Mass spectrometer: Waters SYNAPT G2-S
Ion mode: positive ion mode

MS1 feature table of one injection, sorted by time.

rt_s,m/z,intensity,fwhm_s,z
761,178.158,2.7e2,41,-
764,215.089,7.0e2,252,-
764,669.379,6.4e2,16,-
764,713.404,6.0e2,20,2
764,742.359,5.4e2,25,-
764,720.346,4.6e2,24,2
764,180.113,4.1e2,155,-
764,190.133,3.7e2,36,-
764,100.076,2.2e2,28,-
768,179.063,1.3e3,244,-
768,109.076,9.3e2,156,-
768,289.125,7.2e2,115,-
768,647.365,5.2e2,28,-
768,625.351,5.1e2,28,-
768,691.391,4.9e2,23,2
768,639.377,4.4e2,48,-
768,151.086,4.3e2,28,-
768,658.913,4.3e2,16,-
768,690.349,3.9e2,24,-
768,166.109,3.7e2,36,-
768,313.163,3.7e2,40,-
768,661.390,3.3e2,44,-
773,467.202,8.4e2,23,-
773,483.177,7.1e2,15,-
773,284.330,3.3e2,20,-
776,187.094,5.8e2,128,-
776,192.113,2.9e2,35,-
776,130.159,2.9e2,28,-
776,156.080,2.9e2,31,-
776,377.174,2.6e2,25,-
776,329.157,2.3e2,51,-
781,134.071,5.3e2,81,-
781,287.145,3.6e2,76,-
784,220.111,4.6e2,48,-
784,347.128,2.9e2,48,-
789,139.914,8.8e2,33,-
789,331.208,8.7e2,120,-
789,123.940,7.6e2,28,-
789,479.850,6.5e2,36,-
789,447.901,6.4e2,35,-
789,353.210,6.1e2,16,-
789,218.919,5.7e2,33,-
789,147.091,5.2e2,28,-
789,429.318,4.7e2,31,-
789,193.132,4.7e2,145,-
789,174.103,4.6e2,99,-
789,313.234,4.4e2,36,-
789,289.067,3.9e2,132,-
789,337.235,3.8e2,35,-
789,719.513,3.6e2,20,-
789,283.223,3.1e2,48,-
789,241.177,2.5e2,33,-
789,270.978,2.3e2,40,-
792,368.870,1.5e3,17,-
792,248.870,1.5e3,17,-
792,216.922,1.3e3,24,-
792,326.886,1.3e3,17,-
792,708.805,1.3e3,12,-
792,361.146,1.2e3,68,-
792,420.882,1.2e3,20,-
792,213.145,1.1e3,20,-
792,110.071,1.1e3,92,-
792,384.844,1.1e3,17,-
792,352.898,1.1e3,20,-
792,259.915,1.0e3,28,-
792,190.911,1.0e3,17,-
792,640.817,1.0e3,20,-
792,846.702,9.9e2,17,-
792,463.873,9.6e2,20,-
792,724.776,9.2e2,17,-
792,112.896,9.0e2,20,-
792,572.829,8.7e2,17,-
792,507.134,7.9e2,20,-
792,845.694,7.8e2,23,-
792,403.109,7.6e2,17,-
792,455.121,7.6e2,15,-
792,264.844,7.1e2,20,-
792,234.893,7.1e2,28,-
792,624.843,7.0e2,17,-
792,520.817,6.6e2,17,-
792,438.854,6.6e2,17,-
792,355.282,6.6e2,53,-
792,488.871,6.5e2,25,-
792,250.868,6.4e2,15,-
792,396.871,6.1e2,20,-
792,612.177,5.3e2,76,-
792,216.129,5.3e2,28,-
792,588.804,5.1e2,17,-
792,114.893,4.3e2,20,-
792,504.835,4.3e2,20,-
792,531.862,4.0e2,15,-
796,498.898,1.4e3,17,-
796,478.833,1.3e3,17,-
796,614.808,1.1e3,17,-
796,395.888,9.8e2,20,-
796,776.793,9.7e2,25,-
796,260.897,8.7e2,17,-
796,439.149,8.6e2,17,-
796,546.820,7.9e2,17,-
796,178.122,6.8e2,20,-
796,370.868,6.7e2,20,-
796,292.071,6.3e2,17,-
796,107.967,5.5e2,61,-
796,249.048,5.0e2,109,-
796,794.768,4.5e2,25,-
796,354.893,3.9e2,20,-
796,157.084,3.4e2,56,-
796,411.863,3.1e2,28,-
801,130.065,8.1e2,32,-
809,133.063,1.2e3,25,-
809,213.889,1.0e3,13,-
809,225.910,3.5e2,28,-
812,134.942,3.9e2,24,-
812,291.861,2.4e2,31,-
817,111.968,1.2e3,36,-
817,258.885,7.6e2,39,-
817,217.860,5.4e2,39,-
817,100.932,4.6e2,28,-
817,290.857,4.6e2,16,-
817,347.818,4.5e2,28,-
817,246.863,4.4e2,47,-
817,131.962,3.8e2,52,-
817,124.976,3.7e2,39,-
817,251.906,2.3e2,32,-
817,339.829,2.2e2,20,-
821,201.887,1.2e3,43,-
821,279.863,9.8e2,39,-
821,150.914,7.1e2,34,-
821,172.862,7.1e2,24,-
821,138.960,6.4e2,32,-
821,149.956,5.5e2,36,-
821,201.955,5.2e2,67,-
821,127.979,3.8e2,36,-
821,192.930,3.7e2,55,-
821,293.853,3.3e2,39,-
821,201.865,2.5e2,23,-
821,312.840,2.2e2,20,-
821,445.804,1.8e2,47,-
824,275.888,1.4e3,36,-
824,135.992,1.3e3,24,-
824,303.883,1.2e3,28,-
824,247.892,1.1e3,44,-
824,411.754,9.4e2,23,-
824,219.897,6.8e2,39,-
824,222.958,6.8e2,23,-
824,218.867,6.4e2,34,-
824,234.862,6.4e2,52,-
824,357.840,6.0e2,83,-
824,149.906,6.0e2,55,-
824,453.783,5.8e2,23,-
824,188.937,5.8e2,28,-
824,185.926,5.3e2,20,-
824,196.410,4.4e2,23,-
824,185.892,4.4e2,20,-
824,168.915,4.0e2,31,-
824,261.918,3.4e2,34,-
824,155.960,3.3e2,43,-
824,260.886,3.3e2,44,-
824,210.408,2.8e2,31,-
824,206.948,2.7e2,28,-
824,151.943,2.5e2,28,-
824,178.909,2.4e2,52,-
824,128.950,2.3e2,31,-
824,425.780,2.1e2,44,-
824,156.992,1.9e2,20,-
824,145.979,1.8e2,52,-
829,145.930,9.9e2,24,-
829,392.812,8.5e2,28,-
829,136.462,7.2e2,24,-
829,276.884,7.0e2,42,-
829,197.909,6.1e2,47,-
829,102.013,6.0e2,47,-
829,322.888,5.1e2,42,-
829,186.956,4.7e2,39,-
829,219.928,3.9e2,47,-
829,238.935,3.6e2,16,-
829,409.759,3.4e2,28,-
829,235.872,3.0e2,36,-
829,325.868,3.0e2,59,-
829,259.885,2.8e2,23,-
829,174.876,2.3e2,20,-
829,192.938,2.1e2,43,-
829,104.009,1.8e2,36,-
829,165.922,1.8e2,52,-
829,408.852,1.4e2,36,-
832,210.940,3.9e2,40,-
832,273.892,3.4e2,28,-
832,156.967,3.3e2,24,-
832,402.808,3.3e2,28,-
832,233.876,3.2e2,16,-
832,177.967,2.9e2,44,-
832,261.908,2.6e2,28,-
832,207.985,1.7e2,67,-
832,228.892,1.5e2,52,-
837,210.936,3.7e2,32,-
837,128.971,2.5e2,24,-
837,328.819,1.9e2,24,-
840,263.861,3.9e2,34,-
840,190.953,1.7e2,36,-
840,274.887,1.6e2,31,-
840,210.927,1.4e2,31,-
845,157.962,2.6e2,55,-
845,192.920,2.3e2,44,-
845,194.949,1.8e2,39,-
845,339.895,1.7e2,36,-
845,231.886,1.1e2,40,-
848,116.951,8.8e2,51,-
848,166.932,2.9e2,34,-
848,411.758,2.3e2,34,-
848,177.903,1.9e2,31,-
848,269.875,1.8e2,31,-
848,182.933,1.5e2,47,-
852,310.934,2.3e2,58,-
852,194.938,1.4e2,32,-
856,211.928,2.9e2,28,-
856,169.906,2.2e2,55,-
856,193.945,1.9e2,47,-
860,251.902,4.1e2,32,-
860,219.933,2.4e2,55,-
860,116.926,2.2e2,28,-
864,288.917,2.7e2,44,-
864,129.982,2.0e2,47,-
864,207.111,1.5e2,36,-
864,235.169,1.4e2,48,-
864,267.897,1.3e2,31,-
868,135.945,1.6e2,28,-
872,317.855,1.3e2,28,-
872,330.847,1.0e2,19,-
